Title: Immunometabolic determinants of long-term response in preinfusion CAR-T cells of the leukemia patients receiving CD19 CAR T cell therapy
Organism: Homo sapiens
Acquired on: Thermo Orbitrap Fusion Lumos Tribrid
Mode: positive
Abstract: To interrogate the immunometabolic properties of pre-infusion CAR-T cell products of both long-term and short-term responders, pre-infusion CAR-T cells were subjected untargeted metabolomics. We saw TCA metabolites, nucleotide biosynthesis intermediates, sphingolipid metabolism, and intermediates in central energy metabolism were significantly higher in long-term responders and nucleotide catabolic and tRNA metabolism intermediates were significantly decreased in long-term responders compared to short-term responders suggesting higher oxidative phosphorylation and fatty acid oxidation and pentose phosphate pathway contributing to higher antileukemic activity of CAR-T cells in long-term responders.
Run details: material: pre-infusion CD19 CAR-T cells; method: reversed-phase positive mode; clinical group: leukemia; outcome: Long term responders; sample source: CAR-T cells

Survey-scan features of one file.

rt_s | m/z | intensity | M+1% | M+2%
469 | 178.2837 | 4.3e5 | - | -
470 | 122.0964 | 1.4e6 | - | -
470 | 113.9636 | 6.8e5 | - | -
470 | 321.1859 | 3.2e5 | - | -
470 | 181.1588 | 2.3e5 | - | -
471 | 282.2792 | 1.2e6 | 20 | -
471 | 300.2899 | 6.3e5 | 20 | -
472 | 398.2415 | 1.4e6 | 21 | -
472 | 415.2118 | 1.1e6 | 30 | -
472 | 421.3176 | 1.1e6 | 25 | -
472 | 113.9636 | 6.8e5 | - | -
472 | 178.2860 | 3.9e5 | - | -
472 | 419.3020 | 3.8e5 | 18 | -
472 | 460.3285 | 3.5e5 | - | -
472 | 434.3130 | 3.0e5 | - | -
472 | 437.1936 | 2.9e5 | - | -
472 | 292.2019 | 2.5e5 | - | -
472 | 462.3441 | 2.4e5 | - | -
472 | 392.2545 | 2.4e5 | - | -
472 | 768.5385 | 2.2e5 | - | -
472 | 433.3175 | 1.9e5 | - | -
472 | 407.3016 | 1.9e5 | - | -
472 | 110.0712 | 5.4e5 | - | -
473 | 122.0964 | 1.3e6 | - | -
473 | 237.1851 | 6.0e5 | 22 | -
473 | 316.3213 | 5.9e5 | - | -
473 | 304.3002 | 4.0e5 | - | -
473 | 333.1675 | 3.3e5 | - | -
474 | 311.1855 | 7.8e5 | 21 | -
474 | 327.0083 | 7.6e5 | 12 | 91
474 | 255.1952 | 4.1e5 | - | -
475 | 331.0024 | 2.1e5 | - | -
475 | 372.3111 | 2.1e5 | - | -
475 | 124.0523 | 1.1e6 | - | -
475 | 131.1178 | 8.5e5 | - | -
477 | 122.0964 | 1.2e6 | - | -
477 | 256.3000 | 9.6e5 | 17 | -
477 | 776.5795 | 5.1e5 | 38 | -
477 | 362.2176 | 4.6e5 | - | -
477 | 774.5639 | 4.4e5 | 43 | -
477 | 418.2439 | 3.5e5 | - | -
477 | 178.2825 | 3.2e5 | - | -
477 | 792.5723 | 1.9e5 | - | -
478 | 140.0818 | 7.2e5 | - | -
479 | 131.1178 | 9.0e5 | - | -
480 | 178.2852 | 4.3e5 | - | -
481 | 122.0964 | 1.5e6 | - | -
481 | 118.0862 | 1.4e6 | - | -
481 | 131.1178 | 7.9e5 | - | -
481 | 123.0804 | 3.1e5 | - | -
481 | 283.1903 | 2.2e5 | - | -
481 | 398.3267 | 2.7e5 | 33 | -
482 | 140.0818 | 6.8e5 | - | -
483 | 116.0525 | 8.8e5 | - | -
483 | 111.0201 | 5.7e5 | - | -
483 | 325.1808 | 3.3e5 | - | -
484 | 331.1307 | 9.0e5 | - | -
484 | 297.2427 | 4.4e5 | - | -
484 | 404.2200 | 4.0e5 | - | -
484 | 378.2125 | 3.2e5 | - | -
484 | 385.3468 | 3.1e5 | - | -
484 | 337.2353 | 3.1e5 | - | -
484 | 816.5771 | 2.9e5 | 48 | -
484 | 279.2320 | 2.4e5 | - | -
484 | 425.1494 | 2.1e5 | - | -
484 | 612.1832 | 1.9e5 | - | -
484 | 135.0803 | 1.6e6 | 10 | -
484 | 446.2538 | 1.1e6 | 29 | -
484 | 458.2541 | 1.0e6 | 29 | -
484 | 846.4421 | 7.3e5 | 50 | -
484 | 397.2012 | 7.2e5 | 26 | -
484 | 178.2831 | 6.2e5 | - | -
484 | 295.1178 | 6.1e5 | 15 | -
484 | 851.3977 | 5.6e5 | 44 | -
484 | 501.2963 | 5.6e5 | - | -
484 | 517.2912 | 5.4e5 | 34 | -
484 | 118.0651 | 5.1e5 | - | -
484 | 339.3453 | 4.8e5 | - | -
484 | 499.2809 | 4.7e5 | - | -
484 | 823.3790 | 4.3e5 | - | -
484 | 476.2646 | 3.7e5 | - | -
484 | 540.3070 | 3.7e5 | - | -
484 | 483.2493 | 3.1e5 | - | -
484 | 503.3120 | 3.1e5 | 37 | -
484 | 107.0855 | 2.8e5 | - | -
484 | 502.2799 | 2.4e5 | - | -
484 | 472.2695 | 2.3e5 | - | -
484 | 133.0642 | 2.2e5 | - | -
484 | 115.0541 | 1.8e5 | - | -
485 | 124.0523 | 1.2e6 | - | -
486 | 330.3370 | 5.5e5 | 20 | -
486 | 285.1881 | 3.6e5 | - | -
486 | 281.2952 | 2.4e5 | - | -
487 | 235.1330 | 2.3e5 | - | -
487 | 424.3426 | 2.0e5 | - | -
487 | 295.1905 | 1.9e5 | - | -
487 | 250.1188 | 1.8e5 | - | -
488 | 113.9636 | 1.3e6 | - | -
488 | 123.0553 | 1.0e6 | - | -
488 | 154.9902 | 6.3e5 | - | -
488 | 112.0867 | 4.4e5 | - | -
488 | 111.0916 | 1.6e6 | - | -
488 | 113.0708 | 8.8e5 | - | -
488 | 139.9878 | 6.9e5 | - | -
488 | 128.1181 | 6.7e5 | - | -
488 | 179.0929 | 4.4e5 | - | -
488 | 163.0978 | 4.3e5 | - | -
488 | 136.0868 | 2.5e5 | - | -
488 | 137.0821 | 1.9e5 | - | -
489 | 131.1178 | 8.1e5 | - | -
489 | 138.1025 | 3.7e5 | - | -
489 | 169.9772 | 3.4e5 | - | -
489 | 110.0199 | 2.6e5 | - | -
489 | 114.1025 | 2.1e5 | - | -
489 | 137.9874 | 2.1e5 | - | -
489 | 202.1084 | 2.1e5 | - | -
489 | 116.0525 | 8.5e5 | - | -
490 | 186.9564 | 3.3e5 | - | -
491 | 628.1844 | 2.4e5 | - | -
491 | 140.0818 | 1.2e6 | - | -
492 | 178.2851 | 4.3e5 | - | -
492 | 259.2088 | 2.5e5 | - | -
492 | 113.9636 | 1.1e6 | - | -
492 | 128.1182 | 1.0e6 | - | -
492 | 128.0818 | 4.3e5 | - | -
492 | 155.1291 | 4.2e5 | - | -
492 | 130.0974 | 2.3e5 | - | -
492 | 123.0803 | 2.3e5 | - | -
493 | 124.0523 | 1.1e6 | - | -
493 | 158.9613 | 9.0e5 | - | -
494 | 110.0712 | 7.6e5 | - | -
495 | 131.1178 | 8.7e5 | - | -
495 | 611.1573 | 7.3e5 | 26 | -
495 | 227.2007 | 4.9e5 | 13 | -
495 | 127.0865 | 4.6e5 | - | -
495 | 137.0821 | 1.8e5 | - | -
496 | 628.1842 | 8.1e5 | 27 | -
496 | 332.3313 | 2.3e5 | - | -
496 | 633.1391 | 2.2e5 | - | -
497 | 251.1278 | 3.7e5 | - | -
497 | 460.2698 | 6.2e5 | 29 | -
497 | 453.1678 | 5.6e5 | 28 | -
497 | 119.0855 | 5.5e5 | 12 | -
497 | 776.5790 | 3.9e5 | - | -
497 | 123.0803 | 2.9e5 | - | -
497 | 281.1383 | 2.3e5 | - | -
498 | 432.2384 | 8.2e5 | 26 | -
498 | 473.2650 | 2.1e5 | - | -
498 | 432.2593 | 5.1e5 | - | -
498 | 295.2270 | 4.8e5 | 19 | -
498 | 335.2198 | 2.5e5 | - | -
499 | 116.0525 | 1.1e6 | - | -
499 | 113.9636 | 8.0e5 | - | -
499 | 288.2534 | 2.2e5 | - | -
499 | 195.1016 | 1.8e5 | - | -
500 | 111.0201 | 8.4e5 | - | -
500 | 378.2124 | 4.0e5 | - | -
500 | 178.2825 | 3.4e5 | - | -
500 | 113.9636 | 8.1e5 | - | -
501 | 165.9828 | 6.2e5 | - | -
501 | 116.0525 | 1.4e6 | - | -
502 | 426.3582 | 1.6e6 | 28 | -
502 | 111.0915 | 9.2e5 | - | -
503 | 140.0818 | 7.3e5 | - | -
503 | 392.2547 | 6.4e5 | 21 | -
504 | 124.0523 | 1.1e6 | - | -
504 | 123.0553 | 1.0e6 | - | -
505 | 326.3783 | 2.2e5 | - | -
506 | 113.9636 | 7.5e5 | - | -
506 | 537.1664 | 3.3e5 | - | -
506 | 186.9811 | 2.2e5 | - | -
506 | 115.9640 | 2.2e5 | - | -
506 | 131.1178 | 8.0e5 | - | -
506 | 705.5876 | 2.5e5 | - | -
506 | 327.2532 | 2.3e5 | - | -
507 | 358.3681 | 3.9e5 | - | -
508 | 123.0553 | 8.1e5 | - | -
508 | 111.0201 | 7.9e5 | - | -
508 | 178.2852 | 5.4e5 | - | -
508 | 182.9853 | 5.2e5 | - | -
508 | 453.1678 | 2.5e5 | - | -
509 | 430.3893 | 1.5e6 | 32 | -
509 | 368.3524 | 6.2e5 | - | -
509 | 295.2270 | 4.7e5 | - | -
509 | 727.6317 | 2.1e5 | - | -
509 | 355.2301 | 1.8e5 | - | -
509 | 122.0964 | 1.6e6 | - | -
509 | 118.0862 | 1.3e6 | 7 | -
509 | 612.6279 | 1.2e6 | - | -
509 | 800.6470 | 9.7e5 | - | -
509 | 200.2010 | 8.6e5 | - | -
509 | 627.5350 | 5.6e5 | 55 | 27
509 | 803.5991 | 5.2e5 | - | -
509 | 790.5592 | 5.0e5 | 43 | 24
509 | 675.5439 | 4.0e5 | - | -
509 | 546.3536 | 3.6e5 | - | -
509 | 123.0804 | 3.2e5 | - | -
509 | 611.6246 | 3.0e5 | - | -
509 | 522.3558 | 2.8e5 | - | -
509 | 353.2509 | 2.7e5 | 27 | -
